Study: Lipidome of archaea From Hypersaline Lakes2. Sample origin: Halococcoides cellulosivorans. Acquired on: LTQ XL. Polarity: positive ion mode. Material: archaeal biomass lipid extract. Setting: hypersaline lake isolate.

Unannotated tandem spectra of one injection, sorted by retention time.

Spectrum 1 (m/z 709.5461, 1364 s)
ProductMz, int (%)
161.0687, 5
175.1662, 5
177.1438, 27
265.2090, 22
283.3128, 6
309.3249, 29
327.3398, 6
337.3210, 8
339.3810, 55
340.3818, 7
353.2769, 22
371.3942, 10
381.4325, 5
383.3294, 41
384.3923, 8
397.3810, 13
415.3468, 10
441.4008, 8
445.4325, 6
459.4513, 100
460.4383, 17
515.7270, 6
577.5660, 13
621.4648, 38
622.4767, 15
665.4850, 50
666.5705, 10
691.4431, 8

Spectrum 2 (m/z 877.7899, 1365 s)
ProductMz, int (%)
197.0539, 5
211.1112, 24
337.3793, 7
339.3648, 16
357.2978, 22
373.2718, 15
427.4448, 40
435.4800, 9
443.3802, 72
444.4261, 14
453.3364, 7
505.5534, 6
509.4683, 26
523.4453, 10
527.4284, 26
528.5167, 7
579.5790, 15
597.5875, 65
598.4589, 12
605.6607, 5
705.7109, 11
723.5919, 100
724.7525, 55
803.6556, 81
804.6478, 35
859.7532, 29
860.7255, 17
875.8690, 20

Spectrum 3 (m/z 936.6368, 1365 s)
ProductMz, int (%)
357.2731, 5
371.3047, 5
385.4400, 6
425.4489, 6
451.5147, 5
465.4915, 5
467.4078, 5
493.5135, 6
495.4153, 5
519.6310, 5
521.4910, 5
547.5850, 5
589.5182, 7
601.7300, 5
603.5483, 5
629.6274, 5
657.8127, 6
671.7314, 5
699.6500, 4
713.5999, 7
725.7340, 6
819.8079, 6
821.9966, 6
837.7764, 7
839.9148, 5
917.8668, 55
919.0252, 50
919.8511, 100

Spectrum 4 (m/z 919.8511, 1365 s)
ProductMz, int (%)
357.3622, 39
371.2560, 21
425.2961, 21
465.4001, 22
491.1331, 20
505.6992, 22
531.6769, 27
557.8192, 21
589.4176, 34
601.6202, 24
613.6567, 21
615.3033, 25
629.5183, 19
643.7770, 25
655.6623, 29
669.8248, 25
683.7959, 28
697.5573, 24
699.7737, 30
739.8011, 23
741.6638, 22
767.6286, 30
793.6065, 19
819.8939, 42
820.9282, 38
821.9671, 100
849.8576, 22
917.9536, 43

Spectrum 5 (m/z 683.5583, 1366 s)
ProductMz, int (%)
161.1732, 10
177.1800, 45
221.2003, 28
265.2617, 34
269.2354, 7
309.2182, 42
313.3211, 68
314.3593, 12
353.2534, 29
354.3062, 7
357.2596, 76
358.3580, 8
371.4101, 13
397.2588, 13
401.2074, 10
415.4016, 8
441.2751, 14
459.3503, 100
460.4859, 13
463.4618, 10
489.3889, 6
507.5978, 8
551.4746, 10
577.2761, 8
595.4256, 47
596.5882, 13
639.5598, 52
640.6181, 15

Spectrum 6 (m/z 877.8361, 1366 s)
ProductMz, int (%)
183.1911, 5
211.0846, 31
225.2847, 6
357.3471, 31
373.4063, 23
407.4236, 14
408.8359, 9
425.3594, 8
427.4343, 41
435.4923, 13
443.4599, 85
444.4895, 14
505.5921, 9
509.4948, 20
510.5745, 5
527.3853, 24
579.4661, 22
597.4783, 47
598.6030, 16
705.4656, 8
706.6437, 6
723.5737, 100
724.6729, 58
803.6629, 74
804.8264, 36
859.7906, 30
860.7726, 13
875.7593, 16

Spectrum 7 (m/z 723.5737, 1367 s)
ProductMz, int (%)
225.0714, 9
239.2501, 4
373.2460, 34
425.5184, 8
443.3442, 100
444.4815, 27

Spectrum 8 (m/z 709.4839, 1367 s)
ProductMz, int (%)
177.0835, 34
221.2142, 24
265.2260, 26
295.3569, 7
309.2762, 25
327.2786, 7
339.2998, 40
340.4101, 5
353.2376, 21
354.3976, 5
371.3577, 11
381.4105, 6
383.2350, 29
384.4294, 7
397.3459, 10
415.3777, 10
441.4095, 13
445.4314, 8
459.3675, 100
460.3949, 17
489.3891, 5
515.4539, 8
577.4741, 8
603.4579, 6
621.4154, 38
622.5669, 11
665.4522, 32
666.5138, 9

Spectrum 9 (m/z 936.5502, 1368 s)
ProductMz, int (%)
357.2565, 6
371.3887, 5
385.3397, 7
397.4821, 5
425.3755, 7
453.5345, 5
493.3082, 6
519.4734, 4
521.5151, 6
561.6271, 6
587.4998, 5
589.6633, 6
603.6016, 5
615.6303, 5
629.6050, 5
657.5657, 6
683.7103, 4
725.6750, 8
739.6818, 4
819.9020, 6
820.9064, 4
821.8432, 6
835.7582, 6
837.8714, 5
839.8785, 5
917.8625, 58
918.8742, 46
919.8382, 100

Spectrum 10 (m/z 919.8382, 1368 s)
ProductMz, int (%)
435.6840, 16
451.3387, 24
465.5088, 19
521.5349, 24
531.5347, 22
547.4789, 21
559.5649, 31
561.6854, 34
587.8576, 35
589.6170, 24
611.6957, 20
627.5506, 47
629.5159, 18
645.5880, 22
653.6712, 18
655.7794, 33
657.8596, 23
683.8330, 31
699.7777, 19
713.9926, 20
739.7413, 21
819.9369, 38
820.9668, 23
821.9241, 100
822.8936, 18
835.8956, 22
862.1729, 23
917.9230, 61

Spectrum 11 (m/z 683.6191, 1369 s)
ProductMz, int (%)
177.0596, 50
221.1732, 31
265.1689, 43
267.2778, 5
309.1021, 30
313.3261, 65
314.3815, 9
327.3444, 5
353.1691, 26
357.3182, 78
358.4029, 17
371.3740, 17
397.2658, 17
415.3825, 10
419.5042, 7
441.2445, 10
459.3076, 100
460.3628, 16
463.4778, 11
507.4876, 8
551.4633, 10
577.2693, 9
595.5421, 38
596.6658, 11
639.5687, 56
640.5776, 14
663.3743, 6
665.5843, 7

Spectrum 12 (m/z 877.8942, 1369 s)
ProductMz, int (%)
197.1159, 7
211.0000, 21
253.0642, 5
357.3607, 24
373.3523, 16
408.7068, 6
409.3881, 16
425.4028, 5
427.3994, 41
435.4650, 7
443.4247, 79
444.4360, 12
505.4545, 6
509.5223, 20
523.4871, 7
527.4689, 26
528.4861, 7
579.6301, 13
597.5121, 63
598.6259, 20
705.6972, 8
723.6457, 100
724.7314, 42
803.6698, 66
804.8236, 32
859.6127, 20
860.7628, 12
875.8658, 18

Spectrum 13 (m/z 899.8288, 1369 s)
ProductMz, int (%)
457.4341, 9
527.5636, 7
745.8771, 100
746.8453, 53
747.9008, 11
825.8894, 5
881.9385, 15
882.9269, 8
896.8514, 5
897.8034, 6
899.8218, 47

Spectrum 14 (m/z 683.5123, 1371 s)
ProductMz, int (%)
177.1915, 38
219.2300, 5
221.1160, 29
265.1999, 37
266.2997, 5
309.2657, 31
313.3461, 56
353.1876, 25
355.3776, 5
356.6938, 7
357.2995, 62
358.3454, 13
371.3601, 12
397.3147, 15
415.3921, 11
419.4665, 7
441.2808, 11
459.3289, 100
460.3846, 19
463.4964, 7
507.5525, 11
533.2612, 5
551.4946, 13
577.3263, 10
595.5374, 44
596.6847, 11
639.5423, 42
640.5573, 15

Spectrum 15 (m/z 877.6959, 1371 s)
ProductMz, int (%)
211.0459, 27
253.2921, 5
337.3663, 10
339.3447, 10
357.3334, 23
373.4053, 10
409.2821, 16
425.3605, 4
427.4760, 27
428.4639, 12
435.4152, 9
443.4556, 68
444.3756, 13
453.3613, 5
509.3467, 15
523.5170, 9
527.3959, 19
528.4301, 6
579.5172, 8
597.4620, 51
598.5451, 14
723.6070, 100
724.6998, 29
803.7010, 53
804.8492, 30
859.9520, 16
860.8945, 12
875.9258, 5

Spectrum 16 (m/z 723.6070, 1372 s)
ProductMz, int (%)
224.9542, 7
239.1803, 6
267.2190, 5
373.3521, 27
443.3465, 100
444.3452, 5

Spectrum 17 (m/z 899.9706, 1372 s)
ProductMz, int (%)
457.4909, 8
527.5545, 6
549.4496, 6
743.9282, 4
745.8988, 100
746.8336, 49
747.8968, 11
825.7313, 4
881.8354, 14
882.9642, 7
897.8210, 9

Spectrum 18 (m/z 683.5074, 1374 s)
ProductMz, int (%)
175.2134, 7
221.1281, 32
223.2500, 7
265.2146, 38
269.2795, 7
309.2997, 36
311.3257, 7
313.3500, 62
314.3926, 10
327.3585, 5
353.3490, 29
357.2193, 73
358.3205, 11
371.3811, 8
397.3275, 12
415.3889, 9
441.3262, 11
459.3643, 100
460.4639, 15
463.4650, 9
507.4478, 10
551.4697, 15
577.4532, 7
595.4147, 42
596.5669, 16
639.5436, 49
640.6431, 15
665.3678, 11

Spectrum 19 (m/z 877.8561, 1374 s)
ProductMz, int (%)
197.1413, 6
211.1275, 25
357.3904, 22
373.3396, 19
407.4323, 13
409.3974, 15
410.4774, 6
427.3948, 38
428.4288, 6
435.3343, 7
443.3601, 74
444.4548, 16
453.3525, 7
505.5892, 10
509.4203, 18
523.5889, 6
527.5082, 25
528.4924, 7
579.4373, 13
597.5108, 51
598.5910, 12
705.6423, 12
723.6319, 100
724.6846, 52
803.6564, 71
804.8433, 39
859.7417, 24
860.6985, 7

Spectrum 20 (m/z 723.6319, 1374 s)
ProductMz, int (%)
267.2105, 4
357.9847, 11
373.3972, 23
374.1543, 10
425.2828, 4
443.4257, 100
444.4828, 11

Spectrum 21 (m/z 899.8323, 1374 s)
ProductMz, int (%)
457.4641, 10
527.4638, 6
549.4849, 12
619.5276, 4
743.8793, 6
745.8807, 100
746.8953, 46
747.8692, 11
825.7642, 5
881.8325, 16
882.8887, 8
897.9382, 14
899.8210, 48

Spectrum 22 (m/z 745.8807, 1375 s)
ProductMz, int (%)
743.8688, 21
745.8815, 100

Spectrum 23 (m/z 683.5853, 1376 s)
ProductMz, int (%)
175.2257, 6
221.1970, 33
223.2303, 6
265.2417, 40
267.2547, 8
309.1940, 40
310.2321, 8
313.3001, 67
353.2458, 24
357.2358, 82
358.4077, 19
371.3245, 8
397.2951, 15
401.1691, 8
415.4247, 11
419.4371, 10
441.3001, 11
459.3958, 100
460.4472, 21
463.5243, 15
507.5650, 10
551.4203, 15
595.4860, 49
596.5779, 14
639.5324, 53
640.4810, 12
663.5444, 7
665.3288, 7

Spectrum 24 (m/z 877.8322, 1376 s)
ProductMz, int (%)
197.1262, 6
211.0482, 37
225.1555, 6
356.7018, 6
357.4069, 29
373.3474, 14
410.4585, 5
427.4597, 29
428.4915, 9
435.4899, 12
443.3343, 85
444.4099, 16
505.5170, 9
509.4500, 15
523.5135, 11
527.4340, 38
528.5663, 11
579.6627, 11
597.5042, 68
598.5799, 19
723.5643, 100
724.7115, 36
803.6248, 79
804.6916, 35
859.0145, 5
859.7563, 18
860.6902, 10
875.8667, 8

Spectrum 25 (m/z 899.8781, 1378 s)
ProductMz, int (%)
457.4344, 10
527.5734, 7
549.4041, 43
550.4836, 12
619.5416, 18
620.5491, 6
743.8602, 14
745.0665, 13
745.8376, 100
746.8649, 54
747.8618, 11
825.9100, 5
881.8452, 16
882.8546, 7
897.8124, 30

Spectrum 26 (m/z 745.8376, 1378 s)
ProductMz, int (%)
743.8087, 100

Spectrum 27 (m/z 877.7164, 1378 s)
ProductMz, int (%)
211.0587, 34
337.4161, 7
357.3428, 36
373.1421, 10
405.3500, 15
407.4696, 12
409.4605, 21
426.8220, 10
427.4739, 34
435.4619, 12
443.3387, 84
444.4291, 24
453.4343, 8
505.3944, 8
509.5267, 29
523.5016, 11
527.4315, 47
528.4229, 14
579.6384, 12
597.5015, 98
598.4594, 18
723.6138, 100
724.6688, 41
803.6352, 83
804.8124, 34
859.7346, 23
860.6262, 8
875.8164, 10

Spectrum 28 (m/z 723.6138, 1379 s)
ProductMz, int (%)
197.2256, 4
225.1373, 6
369.3135, 7
373.1822, 24
374.2780, 13
443.2988, 100
444.2342, 29

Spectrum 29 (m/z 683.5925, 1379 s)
ProductMz, int (%)
177.1655, 38
221.1048, 31
223.1780, 9
265.1918, 38
309.2484, 30
313.3480, 69
314.3658, 10
353.2023, 21
357.2877, 71
358.3462, 15
371.4120, 10
397.1341, 15
400.7978, 6
415.4474, 15
419.4101, 9
441.3784, 12
459.4410, 100
460.4102, 15
463.4453, 11
507.5316, 9
551.4411, 13
577.3959, 5
595.4921, 47
596.4987, 12
639.5037, 52
640.6823, 18
663.4097, 6
665.4075, 8

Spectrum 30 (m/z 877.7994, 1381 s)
ProductMz, int (%)
196.9846, 9
211.1781, 30
339.3804, 12
357.3104, 30
373.3030, 26
425.4499, 7
427.4185, 33
428.4486, 11
435.4210, 14
443.3519, 92
444.4415, 16
453.4000, 16
505.4418, 10
509.4547, 22
523.5258, 12
527.4599, 66
528.5480, 12
579.5099, 23
597.5243, 100
598.5574, 25
723.6398, 91
724.7015, 43
801.7719, 18
803.0212, 8
803.6861, 71
804.7361, 44
859.7396, 26
860.7539, 7
